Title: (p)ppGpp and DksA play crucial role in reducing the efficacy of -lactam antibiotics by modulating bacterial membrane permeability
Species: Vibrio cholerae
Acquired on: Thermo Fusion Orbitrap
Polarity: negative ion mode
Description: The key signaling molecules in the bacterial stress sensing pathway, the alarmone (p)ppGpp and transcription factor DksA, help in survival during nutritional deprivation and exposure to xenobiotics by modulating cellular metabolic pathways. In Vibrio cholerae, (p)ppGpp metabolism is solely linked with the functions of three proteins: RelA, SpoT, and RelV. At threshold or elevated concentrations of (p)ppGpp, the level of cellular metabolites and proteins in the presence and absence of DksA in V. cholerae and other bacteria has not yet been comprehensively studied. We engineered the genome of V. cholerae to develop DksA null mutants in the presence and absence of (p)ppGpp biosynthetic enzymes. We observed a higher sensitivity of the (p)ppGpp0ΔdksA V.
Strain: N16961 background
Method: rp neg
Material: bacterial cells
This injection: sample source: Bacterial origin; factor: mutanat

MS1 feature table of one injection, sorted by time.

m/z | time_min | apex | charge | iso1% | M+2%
205.9233 | 0.05 | 2.8e4 | - | - | -
264.8742 | 0.05 | 2.5e4 | - | - | -
196.8849 | 0.05 | 2.2e4 | - | - | -
203.9367 | 0.08 | 2.5e4 | - | - | -
235.9087 | 0.08 | 1.7e4 | - | - | -
304.9091 | 0.08 | 1.6e4 | - | - | -
296.9133 | 0.08 | 1.5e4 | - | - | -
90.9955 | 0.11 | 1.0e4 | - | - | -
686.7519 | 0.11 | 4.6e3 | - | - | -
212.8847 | 0.14 | 2.2e4 | - | - | -
489.8240 | 0.14 | 1.1e4 | - | - | -
557.8115 | 0.14 | 6.4e3 | - | - | -
366.8575 | 0.14 | 5.2e3 | - | - | -
160.8437 | 0.14 | 3.1e3 | - | - | -
608.8088 | 0.17 | 4.7e3 | - | - | -
342.8775 | 0.17 | 4.5e3 | - | - | -
91.2349 | 0.20 | 7.2e3 | - | - | -
196.9439 | 0.20 | 5.6e3 | - | - | -
188.8614 | 0.20 | 5.4e3 | - | - | -
407.8264 | 0.20 | 4.7e3 | - | - | -
384.8625 | 0.20 | 4.6e3 | - | - | -
190.8585 | 0.20 | 4.0e3 | - | - | -
123.0279 | 0.20 | 3.3e3 | - | - | -
456.8614 | 0.23 | 5.3e3 | - | - | -
259.0226 | 0.23 | 3.8e3 | - | - | -
260.9201 | 0.23 | 3.6e3 | - | - | -
530.7923 | 0.23 | 2.9e3 | - | - | -
164.8360 | 0.26 | 1.5e4 | - | - | -
148.9387 | 0.29 | 8.4e3 | - | - | -
462.8786 | 0.29 | 6.4e3 | - | - | -
149.9367 | 0.29 | 3.8e3 | - | - | -
158.0458 | 0.29 | 3.4e3 | - | - | -
91.2347 | 0.32 | 5.2e3 | - | - | -
163.8819 | 0.32 | 4.9e3 | - | - | -
410.8237 | 0.32 | 3.3e3 | - | - | -
94.9948 | 0.32 | 2.9e3 | - | - | -
90.9528 | 0.32 | 2.9e3 | - | - | -
392.8340 | 0.35 | 4.7e3 | - | - | -
465.8246 | 0.35 | 3.5e3 | - | - | -
126.8903 | 0.35 | 3.1e3 | - | - | -
136.8630 | 0.38 | 3.4e4 | - | - | -
362.8756 | 0.38 | 3.3e4 | - | - | -
443.8312 | 0.38 | 6.9e3 | - | - | -
234.7616 | 0.38 | 6.4e3 | - | - | -
223.9003 | 0.38 | 6.1e3 | - | - | -
138.8600 | 0.38 | 6.0e3 | - | - | -
184.8961 | 0.38 | 4.4e3 | - | - | -
453.8208 | 0.38 | 3.4e3 | - | - | -
102.9334 | 0.41 | 1.5e4 | - | - | -
262.9120 | 0.41 | 1.0e4 | - | - | -
232.7639 | 0.41 | 8.0e3 | - | - | -
179.9811 | 0.41 | 7.4e3 | - | - | -
340.8598 | 0.41 | 6.8e3 | - | - | -
230.7664 | 0.41 | 6.3e3 | - | - | -
90.9334 | 0.41 | 6.3e3 | - | - | -
274.8590 | 0.41 | 5.4e3 | - | - | -
294.8308 | 0.41 | 4.7e3 | - | - | -
241.8827 | 0.41 | 4.6e3 | - | - | -
523.7743 | 0.41 | 4.6e3 | - | - | -
73.0293 | 0.41 | 4.2e3 | - | - | -
244.9856 | 0.41 | 3.7e3 | - | - | -
114.0195 | 0.41 | 3.5e3 | - | - | -
114.9339 | 0.44 | 3.1e4 | - | - | -
260.9164 | 0.44 | 2.6e4 | - | - | -
228.9603 | 0.44 | 2.5e4 | - | - | -
348.8594 | 0.44 | 2.2e4 | - | - | -
335.8912 | 0.44 | 1.6e4 | - | - | -
182.9193 | 0.44 | 1.5e4 | - | - | -
216.8804 | 0.44 | 1.4e4 | - | - | -
91.0145 | 0.44 | 1.1e4 | - | - | -
182.9000 | 0.44 | 9.7e3 | - | - | -
101.9407 | 0.44 | 8.1e3 | - | - | -
377.8440 | 0.44 | 7.4e3 | - | - | -
302.8991 | 0.44 | 6.9e3 | - | - | -
292.9089 | 0.44 | 6.4e3 | - | - | -
177.9130 | 0.44 | 5.6e3 | - | - | -
173.5505 | 0.44 | 5.6e3 | - | - | -
304.8695 | 0.44 | 4.8e3 | - | - | -
193.9267 | 0.44 | 4.5e3 | - | - | -
199.8899 | 0.44 | 4.1e3 | - | - | -
337.9167 | 0.44 | 4.1e3 | - | - | -
156.8947 | 0.44 | 3.4e3 | - | - | -
269.9067 | 0.44 | 3.2e3 | - | - | -
209.9191 | 0.46 | 3.4e4 | - | - | -
257.9138 | 0.46 | 2.8e4 | - | - | -
309.8565 | 0.46 | 2.5e4 | - | - | -
163.9413 | 0.46 | 2.3e4 | - | - | -
118.9267 | 0.46 | 2.0e4 | - | - | -
148.9389 | 0.46 | 1.6e4 | - | - | -
221.9469 | 0.46 | 1.5e4 | - | - | -
255.8222 | 0.46 | 1.5e4 | - | - | -
143.9353 | 0.46 | 1.3e4 | - | - | -
257.8567 | 0.46 | 1.1e4 | - | - | -
197.8079 | 0.46 | 1.1e4 | - | - | -
353.8961 | 0.46 | 1.0e4 | - | - | -
311.8520 | 0.46 | 1.0e4 | - | - | -
211.9145 | 0.46 | 1.0e4 | - | - | -
416.8469 | 0.46 | 9.8e3 | - | - | -
275.9188 | 0.46 | 9.4e3 | - | - | -
256.8934 | 0.46 | 9.2e3 | - | - | -
375.8781 | 0.46 | 9.2e3 | - | - | -
307.8907 | 0.46 | 8.8e3 | - | - | -
232.8588 | 0.46 | 8.3e3 | - | - | -
356.8307 | 0.46 | 8.0e3 | - | - | -
195.8109 | 0.46 | 7.3e3 | - | - | -
218.8537 | 0.46 | 6.9e3 | - | - | -
152.9253 | 0.46 | 6.4e3 | - | - | -
121.9438 | 0.46 | 6.1e3 | - | - | -
295.9054 | 0.46 | 5.8e3 | - | - | -
259.8163 | 0.46 | 5.4e3 | - | - | -
193.9322 | 0.46 | 5.3e3 | - | - | -
289.8857 | 0.46 | 5.3e3 | - | - | -
246.8644 | 0.46 | 5.1e3 | - | - | -
159.8937 | 0.46 | 5.1e3 | - | - | -
320.9036 | 0.46 | 5.0e3 | - | - | -
421.8836 | 0.46 | 4.5e3 | - | - | -
167.9245 | 0.46 | 4.4e3 | - | - | -
199.8050 | 0.46 | 4.4e3 | - | - | -
117.9357 | 0.46 | 4.0e3 | - | - | -
141.0556 | 0.46 | 3.9e3 | - | - | -
617.2251 | 0.46 | 3.7e3 | - | - | -
219.8454 | 0.49 | 2.7e4 | - | - | -
275.8798 | 0.49 | 2.2e4 | - | - | -
257.8193 | 0.49 | 2.0e4 | - | - | -
99.9256 | 0.49 | 2.0e4 | - | - | -
221.8425 | 0.49 | 1.9e4 | - | - | -
224.9214 | 0.49 | 1.7e4 | - | - | -
261.8511 | 0.49 | 1.7e4 | - | - | -
231.8714 | 0.49 | 1.3e4 | - | - | -
242.8875 | 0.49 | 1.1e4 | - | - | -
323.9003 | 0.49 | 1.1e4 | - | - | -
209.8338 | 0.49 | 9.0e3 | - | - | -
277.8768 | 0.49 | 8.7e3 | - | - | -
162.8933 | 0.49 | 5.9e3 | - | - | -
350.8584 | 0.49 | 4.9e3 | - | - | -
160.8926 | 0.49 | 4.4e3 | - | - | -
177.0404 | 0.49 | 3.4e3 | - | - | -
283.9133 | 0.49 | 3.4e3 | - | - | -
197.9024 | 0.52 | 3.2e4 | - | - | -
227.8944 | 0.52 | 2.7e4 | - | - | -
135.9019 | 0.52 | 2.6e4 | - | - | -
322.8868 | 0.52 | 2.3e4 | - | - | -
291.8838 | 0.52 | 2.1e4 | - | - | -
125.8730 | 0.52 | 1.5e4 | - | - | -
132.9233 | 0.52 | 1.5e4 | - | - | -
205.9359 | 0.52 | 1.5e4 | - | - | -
170.8332 | 0.52 | 1.4e4 | - | - | -
324.8821 | 0.52 | 1.4e4 | - | - | -
333.8948 | 0.52 | 1.3e4 | - | - | -
134.8945 | 0.52 | 1.3e4 | - | - | -
187.8736 | 0.52 | 1.3e4 | - | - | -
199.8994 | 0.52 | 1.2e4 | - | - | -
163.8973 | 0.52 | 1.2e4 | - | - | -
127.8701 | 0.52 | 1.1e4 | - | - | -
236.9266 | 0.52 | 1.1e4 | - | - | -
116.9207 | 0.52 | 1.0e4 | - | - | -
277.9050 | 0.52 | 1.0e4 | - | - | -
168.8362 | 0.52 | 9.1e3 | - | - | -
119.9074 | 0.52 | 8.7e3 | - | - | -
189.8706 | 0.52 | 7.8e3 | - | - | -
90.7733 | 0.52 | 7.2e3 | - | - | -
137.8989 | 0.52 | 7.1e3 | - | - | -
219.8627 | 0.52 | 6.2e3 | - | - | -
328.9038 | 0.55 | 2.2e4 | - | - | -
330.8994 | 0.55 | 7.2e3 | - | - | -
297.8949 | 0.61 | 2.9e4 | - | - | -
119.9468 | 0.61 | 2.0e4 | - | - | -
145.0618 | 0.70 | 3.4e4 | - | - | -
132.0301 | 0.70 | 3.1e4 | - | - | -
157.8628 | 0.70 | 2.5e4 | - | - | -
154.8687 | 0.70 | 2.4e4 | - | - | -
158.8466 | 0.70 | 1.9e4 | - | - | -
274.8869 | 0.70 | 1.9e4 | - | - | -
221.8345 | 0.73 | 2.8e4 | - | - | -
211.0014 | 0.73 | 1.5e4 | - | - | -
166.8349 | 0.73 | 1.4e4 | - | - | -
166.8333 | 0.73 | 7.8e3 | - | - | -
385.0658 | 0.76 | 2.6e4 | - | - | -
257.0070 | 0.76 | 2.5e4 | - | - | -
223.8317 | 0.76 | 1.8e4 | - | - | -
168.9489 | 0.76 | 1.6e4 | - | - | -
273.8741 | 0.76 | 1.5e4 | - | - | -
166.8367 | 0.76 | 1.4e4 | - | - | -
211.8741 | 0.76 | 1.1e4 | - | - | -
196.8948 | 0.76 | 1.0e4 | - | - | -
260.7675 | 0.76 | 9.0e3 | - | - | -
188.8660 | 0.76 | 4.7e3 | - | - | -
343.9951 | 0.79 | 3.2e4 | - | - | -
142.9750 | 0.79 | 2.7e4 | - | - | -
166.9751 | 0.79 | 2.4e4 | - | - | -
161.0455 | 0.79 | 2.0e4 | - | - | -
154.8985 | 0.79 | 1.9e4 | - | - | -
587.0303 | 0.79 | 1.4e4 | - | - | -
156.8955 | 0.79 | 1.3e4 | - | - | -
174.8872 | 0.79 | 1.1e4 | - | - | -
199.0378 | 0.79 | 8.3e3 | - | - | -
130.8783 | 0.79 | 8.1e3 | - | - | -
241.7935 | 0.79 | 7.2e3 | - | - | -
231.0988 | 0.82 | 3.3e4 | - | - | -
574.0597 | 0.82 | 3.1e4 | - | - | -
149.0454 | 0.82 | 2.6e4 | - | - | -
665.2153 | 0.82 | 2.4e4 | - | - | -
439.0768 | 0.82 | 2.4e4 | - | - | -
501.9508 | 0.82 | 2.1e4 | - | - | -
467.0563 | 0.82 | 1.6e4 | - | - | -
827.2680 | 0.82 | 1.6e4 | - | - | -
142.0509 | 0.82 | 1.5e4 | - | - | -
274.1047 | 0.82 | 1.5e4 | - | - | -
380.0034 | 0.82 | 1.4e4 | - | - | -
386.0165 | 0.82 | 1.4e4 | - | - | -
646.9529 | 0.82 | 1.3e4 | - | - | -
181.0718 | 0.82 | 1.3e4 | - | - | -
279.7673 | 0.82 | 1.1e4 | - | - | -
576.0753 | 0.82 | 9.5e3 | - | - | -
277.7701 | 0.82 | 9.1e3 | - | - | -
873.2736 | 0.82 | 8.1e3 | - | - | -
135.9019 | 0.85 | 3.4e4 | - | - | -
127.8701 | 0.85 | 2.9e4 | - | - | -
524.9395 | 0.85 | 2.9e4 | - | - | -
610.9762 | 0.85 | 2.9e4 | - | - | -
334.1258 | 0.85 | 2.4e4 | - | - | -
203.8444 | 0.85 | 2.2e4 | - | - | -
227.1039 | 0.85 | 2.1e4 | - | - | -
243.0277 | 0.85 | 2.0e4 | - | - | -
130.9441 | 0.85 | 1.7e4 | - | - | -
590.0796 | 0.85 | 1.4e4 | - | - | -
211.8309 | 0.85 | 1.3e4 | - | - | -
103.0035 | 0.85 | 1.2e4 | - | - | -
137.8989 | 0.85 | 1.2e4 | - | - | -
128.8813 | 0.85 | 1.0e4 | - | - | -
290.0884 | 0.85 | 1.0e4 | - | - | -
658.9862 | 0.85 | 8.8e3 | - | - | -
172.8712 | 0.85 | 8.4e3 | - | - | -
206.8403 | 0.85 | 8.0e3 | - | - | -
231.8634 | 0.85 | 7.1e3 | - | - | -
193.0354 | 0.85 | 6.3e3 | - | - | -
180.8996 | 0.88 | 2.8e4 | - | - | -
164.9272 | 0.88 | 2.4e4 | - | - | -
119.0348 | 0.88 | 2.4e4 | - | - | -
179.8419 | 0.88 | 1.9e4 | - | - | -
187.8736 | 0.88 | 1.8e4 | - | - | -
189.8707 | 0.88 | 1.5e4 | - | - | -
124.8944 | 0.88 | 1.4e4 | - | - | -
226.8240 | 0.88 | 1.3e4 | - | - | -
216.8219 | 0.88 | 1.3e4 | - | - | -
297.0706 | 0.88 | 1.1e4 | - | - | -
172.8678 | 0.88 | 1.1e4 | - | - | -
315.8515 | 0.88 | 9.5e3 | - | - | -
129.8672 | 0.88 | 5.7e3 | - | - | -
174.8683 | 0.88 | 5.5e3 | - | - | -
189.8614 | 0.88 | 4.5e3 | - | - | -
228.8461 | 0.91 | 2.6e4 | - | - | -
183.8483 | 0.91 | 2.2e4 | - | - | -
71.0137 | 0.91 | 2.2e4 | - | - | -
170.8708 | 0.91 | 2.1e4 | - | - | -
222.9102 | 0.91 | 2.0e4 | - | - | -
177.8448 | 0.91 | 2.0e4 | - | - | -
177.9127 | 0.91 | 1.8e4 | - | - | -
122.8940 | 0.91 | 1.8e4 | - | - | -
230.8431 | 0.91 | 1.7e4 | - | - | -
283.9028 | 0.91 | 1.6e4 | - | - | -
261.8734 | 0.91 | 1.5e4 | - | - | -
136.9097 | 0.91 | 1.5e4 | - | - | -
402.9951 | 0.91 | 1.4e4 | - | - | -
202.9778 | 0.91 | 1.3e4 | - | - | -
196.9439 | 0.91 | 1.3e4 | - | - | -
297.8500 | 0.91 | 1.2e4 | - | - | -
182.9000 | 0.91 | 1.1e4 | - | - | -
341.9293 | 0.91 | 1.1e4 | - | - | -
714.0687 | 0.91 | 1.0e4 | - | - | -
126.8808 | 0.91 | 9.2e3 | - | - | -
166.9243 | 0.91 | 8.8e3 | - | - | -
159.8600 | 0.91 | 8.7e3 | - | - | -
289.8904 | 0.91 | 8.0e3 | - | - | -
148.9496 | 0.91 | 7.1e3 | - | - | -
126.8899 | 0.91 | 7.0e3 | - | - | -
211.9181 | 0.91 | 5.0e3 | - | - | -
243.7905 | 0.91 | 4.9e3 | - | - | -
126.9491 | 0.91 | 4.8e3 | - | - | -
164.9570 | 0.94 | 2.4e4 | - | - | -
253.8269 | 0.94 | 2.3e4 | - | - | -
256.8220 | 0.94 | 2.1e4 | - | - | -
278.8286 | 0.94 | 2.0e4 | - | - | -
258.8191 | 0.94 | 1.9e4 | - | - | -
280.8256 | 0.94 | 1.8e4 | - | - | -
199.8994 | 0.94 | 1.4e4 | - | - | -
136.8944 | 0.94 | 1.2e4 | - | - | -
232.8587 | 0.94 | 1.1e4 | - | - | -
261.8134 | 0.94 | 1.1e4 | - | - | -
208.8372 | 0.94 | 8.7e3 | - | - | -
154.9961 | 0.94 | 8.6e3 | - | - | -
124.8910 | 0.94 | 6.0e3 | - | - | -
174.9828 | 0.94 | 5.6e3 | - | - | -
260.8162 | 0.94 | 5.6e3 | - | - | -
138.9067 | 0.94 | 5.2e3 | - | - | -
250.8876 | 0.94 | 5.1e3 | - | - | -
290.9940 | 0.94 | 4.4e3 | - | - | -
126.8910 | 0.94 | 4.1e3 | - | - | -
222.9837 | 0.97 | 2.6e4 | - | - | -
319.9474 | 0.97 | 1.8e4 | - | - | -
234.9396 | 0.97 | 1.4e4 | - | - | -
281.9138 | 0.97 | 1.2e4 | - | - | -
216.9667 | 0.97 | 1.2e4 | - | - | -
227.9368 | 0.97 | 1.1e4 | - | - | -
248.9220 | 0.97 | 1.0e4 | - | - | -
501.9122 | 0.97 | 7.5e3 | - | - | -
236.9350 | 0.97 | 6.2e3 | - | - | -
620.0540 | 0.97 | 4.7e3 | - | - | -
269.8792 | 1.00 | 2.0e4 | - | - | -
299.9191 | 1.00 | 2.0e4 | - | - | -
457.0503 | 1.00 | 1.7e4 | - | - | -
271.8763 | 1.00 | 1.4e4 | - | - | -
305.8560 | 1.00 | 1.0e4 | - | - | -
182.8967 | 1.00 | 9.4e3 | - | - | -
239.9739 | 1.00 | 8.5e3 | - | - | -
255.9290 | 1.00 | 7.1e3 | - | - | -
479.0323 | 1.00 | 6.2e3 | - | - | -
181.9472 | 1.00 | 4.0e3 | - | - | -
391.0162 | 1.03 | 2.2e4 | - | - | -
241.8922 | 1.03 | 1.3e4 | - | - | -
536.8230 | 1.03 | 8.1e3 | - | - | -
234.9103 | 1.03 | 6.8e3 | - | - | -
469.0504 | 1.03 | 6.7e3 | - | - | -
345.0108 | 1.03 | 6.3e3 | - | - | -
118.9325 | 1.03 | 6.0e3 | - | - | -
90.7728 | 1.03 | 5.0e3 | - | - | -
161.8756 | 1.03 | 4.8e3 | - | - | -
155.8740 | 1.05 | 1.2e4 | - | - | -
276.0920 | 1.05 | 9.8e3 | - | - | -
313.0180 | 1.05 | 9.7e3 | - | - | -
136.8629 | 1.05 | 9.0e3 | - | - | -
239.9875 | 1.05 | 6.3e3 | - | - | -
391.9005 | 1.05 | 6.1e3 | - | - | -
248.8872 | 1.05 | 5.8e3 | - | - | -
235.9088 | 1.05 | 5.4e3 | - | - | -
124.0402 | 1.05 | 5.1e3 | - | - | -
264.9733 | 1.05 | 4.4e3 | - | - | -
260.9834 | 1.05 | 4.3e3 | - | - | -
191.8585 | 1.05 | 4.1e3 | - | - | -
210.8673 | 1.05 | 3.9e3 | - | - | -
233.9359 | 1.05 | 3.6e3 | - | - | -
213.0017 | 1.08 | 3.3e4 | - | - | -
227.1038 | 1.08 | 2.9e4 | - | - | -
202.9729 | 1.08 | 2.3e4 | - | - | -
229.9919 | 1.08 | 2.2e4 | - | - | -
244.9393 | 1.08 | 1.6e4 | - | - | -
267.0964 | 1.08 | 1.6e4 | - | - | -
260.9942 | 1.08 | 1.1e4 | - | - | -
175.0247 | 1.08 | 1.1e4 | - | - | -
279.9081 | 1.08 | 9.5e3 | - | - | -
251.9739 | 1.08 | 9.3e3 | - | - | -
261.9420 | 1.08 | 9.0e3 | - | - | -
285.9424 | 1.08 | 7.7e3 | - | - | -
490.8175 | 1.08 | 7.6e3 | - | - | -
233.0304 | 1.08 | 7.1e3 | - | - | -
246.9396 | 1.08 | 6.7e3 | - | - | -
204.9699 | 1.08 | 6.4e3 | - | - | -
368.9995 | 1.08 | 5.8e3 | - | - | -
297.8273 | 1.08 | 5.1e3 | - | - | -
492.0776 | 1.11 | 1.9e4 | - | - | -
234.9837 | 1.11 | 1.7e4 | - | - | -
159.8786 | 1.11 | 8.0e3 | - | - | -
102.9334 | 1.11 | 7.9e3 | - | - | -
228.9668 | 1.11 | 7.7e3 | - | - | -
224.9549 | 1.11 | 7.2e3 | - | - | -
232.9885 | 1.11 | 6.9e3 | - | - | -
339.9193 | 1.11 | 6.0e3 | - | - | -
187.1088 | 1.11 | 5.6e3 | - | - | -
177.9569 | 1.11 | 5.3e3 | - | - | -
117.9357 | 1.11 | 5.2e3 | - | - | -
196.8849 | 1.11 | 3.3e3 | - | - | -
306.0499 | 1.14 | 2.1e4 | - | - | -
309.8565 | 1.14 | 1.6e4 | - | - | -
362.8756 | 1.14 | 1.1e4 | - | - | -
514.0597 | 1.14 | 9.1e3 | - | - | -
406.0116 | 1.14 | 7.7e3 | - | - | -
136.8629 | 1.14 | 7.2e3 | - | - | -
146.9610 | 1.14 | 6.7e3 | - | - | -
377.8440 | 1.14 | 4.8e3 | - | - | -
220.8452 | 1.14 | 4.3e3 | - | - | -
134.9878 | 1.14 | 4.1e3 | - | - | -
130.9924 | 1.14 | 4.0e3 | - | - | -
264.0727 | 1.17 | 2.9e4 | - | - | -
243.0624 | 1.17 | 2.5e4 | - | - | -
409.0516 | 1.17 | 1.8e4 | - | - | -
196.0476 | 1.17 | 1.8e4 | - | - | -
118.9267 | 1.17 | 1.7e4 | - | - | -
187.0724 | 1.17 | 1.2e4 | - | - | -
165.0226 | 1.17 | 1.1e4 | - | - | -
490.9786 | 1.17 | 9.1e3 | - | - | -
102.9486 | 1.17 | 9.0e3 | - | - | -
540.9611 | 1.17 | 6.3e3 | - | - | -
430.0174 | 1.17 | 4.8e3 | - | - | -
462.0250 | 1.17 | 4.6e3 | - | - | -
493.9868 | 1.17 | 4.3e3 | - | - | -
444.9730 | 1.20 | 3.1e4 | - | - | -
286.0172 | 1.20 | 2.4e4 | - | - | -
221.9469 | 1.20 | 2.2e4 | - | - | -
133.0154 | 1.20 | 2.2e4 | - | - | -
186.0188 | 1.20 | 2.1e4 | - | - | -
